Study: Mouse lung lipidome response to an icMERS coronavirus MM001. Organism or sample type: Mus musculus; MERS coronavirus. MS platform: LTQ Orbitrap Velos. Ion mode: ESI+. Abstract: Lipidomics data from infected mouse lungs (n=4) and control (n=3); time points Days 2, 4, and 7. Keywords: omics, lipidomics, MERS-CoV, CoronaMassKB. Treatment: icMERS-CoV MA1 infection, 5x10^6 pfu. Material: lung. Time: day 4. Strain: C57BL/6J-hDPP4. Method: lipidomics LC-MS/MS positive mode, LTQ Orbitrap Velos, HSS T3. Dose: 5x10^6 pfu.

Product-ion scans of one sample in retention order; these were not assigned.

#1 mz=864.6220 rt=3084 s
806.7325 (100), 679.7743 (49), 733.7438 (33), 732.7091 (6), 723.6884 (4), 846.8295 (4), 807.7378 (3), 805.6788 (2), 678.8135 (2), 832.6794 (2), 680.6268 (2), 848.7433 (1), 213.1976 (1), 676.5876 (1), 744.8820 (1)

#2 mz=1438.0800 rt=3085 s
732.6804 (100), 706.6861 (93), 720.7208 (16), 746.6803 (15), 915.7690 (7), 889.7462 (7), 1379.1738 (5), 890.7670 (2), 707.7446 (2), 733.8278 (2), 917.8579 (2), 730.7911 (2), 891.8295 (2), 817.7917 (2), 916.8248 (2), 791.7227 (1), 704.7496 (1)

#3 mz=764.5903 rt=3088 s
184.0731 (100), 623.5024 (27), 255.2315 (22), 337.2733 (15), 339.2891 (6), 95.0855 (5), 119.0856 (3), 203.1786 (3), 121.1011 (3), 91.0542 (3), 125.0000 (3), 133.1011 (3), 105.0697 (3), 109.1012 (3), 283.2629 (2), 93.0698 (2), 123.1169 (2), 307.2624 (2)

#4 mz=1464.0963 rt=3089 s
732.7559 (100), 733.6827 (33), 746.7406 (15), 915.7969 (5), 747.7650 (5), 916.7825 (3), 1406.2740 (2), 734.2904 (2), 1405.2811 (2), 817.8088 (2)

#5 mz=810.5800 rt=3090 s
184.0730 (100), 185.0767 (31), 186.0773 (25), 187.0808 (5), 124.9997 (3), 207.9971 (1)

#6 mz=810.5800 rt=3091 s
184.0472 (100), 185.0378 (35), 186.0296 (29), 187.1089 (6), 792.7423 (3), 723.6631 (3), 625.7208 (2), 669.6779 (2), 188.0295 (2), 208.0371 (1), 751.4998 (1), 603.6416 (1), 712.7448 (1)

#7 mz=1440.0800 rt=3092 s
733.7366 (100), 707.7123 (82), 706.6994 (77), 732.7301 (77), 734.7236 (22), 708.7379 (20), 747.7843 (14), 721.7428 (13), 746.7360 (11), 720.7376 (11), 1380.2483 (8), 916.7898 (8), 890.7802 (5), 915.8622 (4), 1381.2197 (4), 889.7029 (4), 748.7378 (3), 722.7167 (3)

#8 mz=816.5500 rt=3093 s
631.7064 (100), 630.6883 (17), 184.0918 (17), 629.7220 (11), 718.6705 (1), 675.7029 (1)

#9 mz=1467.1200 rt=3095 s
733.7482 (100), 734.6782 (62), 732.7827 (56), 747.7217 (15), 748.7238 (11), 735.6592 (10), 746.7098 (8), 916.7968 (5), 917.7543 (5), 1407.2135 (5), 915.8783 (3), 749.7009 (2), 1408.3081 (2), 818.8105 (1), 819.8093 (1), 918.7875 (1)

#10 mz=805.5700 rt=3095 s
746.6499 (100), 184.1661 (77), 787.8147 (59), 622.7917 (19), 663.6969 (15), 620.7935 (11), 637.9305 (9), 255.2440 (8), 591.6052 (8), 496.5280 (7), 448.5201 (7), 773.7814 (7), 616.8911 (6), 749.6080 (5), 478.3943 (5), 651.7814 (5), 734.6115 (4), 175.1792 (4)

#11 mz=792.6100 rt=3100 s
651.6871 (100), 774.7391 (61), 694.6104 (61), 184.0430 (54), 733.7125 (42), 607.7499 (22), 732.6866 (15), 623.7485 (14), 609.7018 (13), 612.7565 (11), 652.7636 (8), 649.7506 (8), 775.7474 (7), 392.3062 (6), 522.5414 (6), 650.8019 (6), 766.7377 (6), 629.7424 (5)

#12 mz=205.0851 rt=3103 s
135.1175 (100), 151.8541 (81)

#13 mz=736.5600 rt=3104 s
184.0731 (100), 186.0774 (38), 185.0767 (37), 187.0808 (9), 124.9998 (6), 188.0821 (2), 127.0038 (2)

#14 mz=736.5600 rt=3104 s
184.0498 (100), 186.0569 (48), 185.0501 (42), 187.0929 (13), 718.7363 (3), 498.5031 (2), 188.0471 (2), 480.3881 (1), 693.5422 (1)

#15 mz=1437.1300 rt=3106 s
915.7286 (100), 732.7058 (98), 705.7317 (59), 916.8009 (26), 733.7107 (17), 704.7772 (13), 746.7356 (10), 917.8097 (8), 703.7556 (7), 734.8124 (4), 706.3981 (3), 719.9023 (3), 835.8295 (2), 888.6912 (1), 747.7015 (1), 1378.3169 (1), 856.7219 (1), 707.8621 (1)

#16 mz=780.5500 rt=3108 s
184.0103 (100), 639.6337 (24), 721.5619 (15), 762.7186 (8), 722.4261 (2), 184.8620 (2), 720.6863 (2), 496.3683 (2), 597.5925 (2), 763.6774 (1), 745.7551 (1), 255.2812 (1), 392.3791 (1), 389.3909 (1), 393.3122 (1), 761.8987 (1)

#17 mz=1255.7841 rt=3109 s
732.7437 (100), 1238.1118 (64), 835.8380 (30), 524.4395 (25), 1053.3713 (19), 995.8263 (15), 1239.0547 (14), 1197.2490 (13), 1237.3353 (12), 1089.2520 (12), 1027.9218 (11), 786.5562 (11), 1220.2234 (9), 733.4645 (9), 933.5719 (9), 747.0458 (8), 1208.0874 (6), 324.3282 (6)

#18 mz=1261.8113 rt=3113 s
955.0475 (100), 954.1451 (91), 1243.9674 (42), 952.7717 (25), 630.7823 (15), 611.9016 (15), 1226.0620 (13), 606.4017 (11), 1132.0387 (10), 1244.8967 (10), 792.9698 (9), 367.3321 (9), 1229.9065 (9), 629.8369 (9), 824.4617 (9), 610.8540 (8), 971.1184 (8), 613.4810 (7)

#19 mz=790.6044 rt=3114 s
732.7118 (100), 649.7314 (76), 605.7087 (14), 184.0673 (7), 733.4136 (4), 604.8894 (3), 650.3925 (3), 731.7192 (2), 772.9611 (2), 610.8163 (2), 612.7655 (1), 692.6853 (1), 603.7756 (1), 526.4911 (1)

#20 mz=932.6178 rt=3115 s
746.6318 (100), 914.8896 (51), 872.6835 (25), 364.4124 (23), 915.8326 (22), 747.4825 (19), 599.8178 (12), 897.8560 (9), 732.7747 (9), 873.9053 (7), 833.0548 (7), 655.8274 (7), 605.5191 (7), 791.9492 (7), 694.4672 (6), 383.3816 (6), 831.9705 (6), 607.3519 (6)

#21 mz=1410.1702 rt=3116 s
705.7432 (100), 706.6866 (55), 888.7661 (53), 889.7498 (42), 719.7800 (4), 707.4888 (3), 720.7150 (2), 890.7784 (1)

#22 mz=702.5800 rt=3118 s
684.7122 (100), 184.1668 (14), 522.7304 (11), 540.6874 (7), 685.5717 (4), 521.8265 (4), 539.7679 (3), 682.7616 (2), 520.9432 (2), 538.7183 (1)

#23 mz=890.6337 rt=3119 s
184.0731 (100), 705.5847 (23), 185.0759 (11), 665.6539 (7), 451.6861 (6), 364.2823 (6), 180.9021 (6), 576.6267 (6), 398.9283 (5), 633.9885 (5), 830.6220 (5), 93.0273 (5), 305.0691 (5), 197.0477 (5), 724.4495 (5), 327.6778 (4)

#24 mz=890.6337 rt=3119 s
705.7319 (100), 759.7693 (27), 832.6442 (22), 872.6234 (16), 707.8467 (11), 625.7401 (6), 873.7423 (5), 758.7498 (4), 792.8066 (4), 858.6195 (4), 655.8472 (3), 830.7898 (3), 881.6621 (3), 706.7006 (2), 530.5165 (2), 630.5800 (2), 762.5906 (2), 279.1002 (2)

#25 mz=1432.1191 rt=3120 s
184.0730 (100), 1296.4662 (29), 544.5009 (14), 668.4996 (14), 669.4978 (12), 545.5098 (7), 1284.7837 (6), 694.2363 (5), 720.5160 (5), 727.5640 (5), 866.5667 (5), 1343.7394 (5), 1286.1470 (5), 1126.0311 (5), 822.3797 (5), 358.3960 (5), 1037.6866 (4), 775.8934 (4)

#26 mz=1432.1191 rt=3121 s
727.7634 (100), 728.6755 (72), 915.7812 (28), 732.8020 (26), 668.5931 (26), 669.6615 (25), 701.6789 (23), 544.6984 (11), 729.8061 (9), 545.6191 (7), 734.1597 (6), 1250.3870 (6), 730.7411 (6), 703.6835 (5), 1415.6078 (5), 912.8727 (5), 913.8969 (5), 746.9879 (4)

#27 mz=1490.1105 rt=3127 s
758.7466 (100), 732.7125 (99), 783.7593 (45), 966.8542 (27), 706.7762 (27), 967.7933 (24), 784.7526 (23), 782.7383 (22), 707.7474 (21), 772.7595 (16), 746.7668 (14), 965.8048 (12), 705.7821 (9), 1431.3868 (8), 757.9075 (7), 915.7623 (7), 941.8086 (7), 968.7838 (6)

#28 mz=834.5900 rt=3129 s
184.0925 (100), 185.1099 (20), 186.0797 (11), 566.4160 (2), 816.8705 (2), 649.7494 (1), 551.5691 (1), 524.4529 (1)

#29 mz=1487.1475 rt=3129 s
965.7867 (100), 782.7312 (95), 705.7567 (52), 796.7372 (9), 966.8253 (9), 754.6874 (8), 783.8097 (6), 704.8675 (5), 719.8427 (4), 703.7377 (3), 755.7119 (3), 967.8723 (2), 888.8003 (2), 885.8517 (2), 906.6545 (1), 687.8792 (1), 784.8395 (1), 1428.2867 (1)

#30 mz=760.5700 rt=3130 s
184.0570 (100), 185.0381 (29), 186.1611 (11)
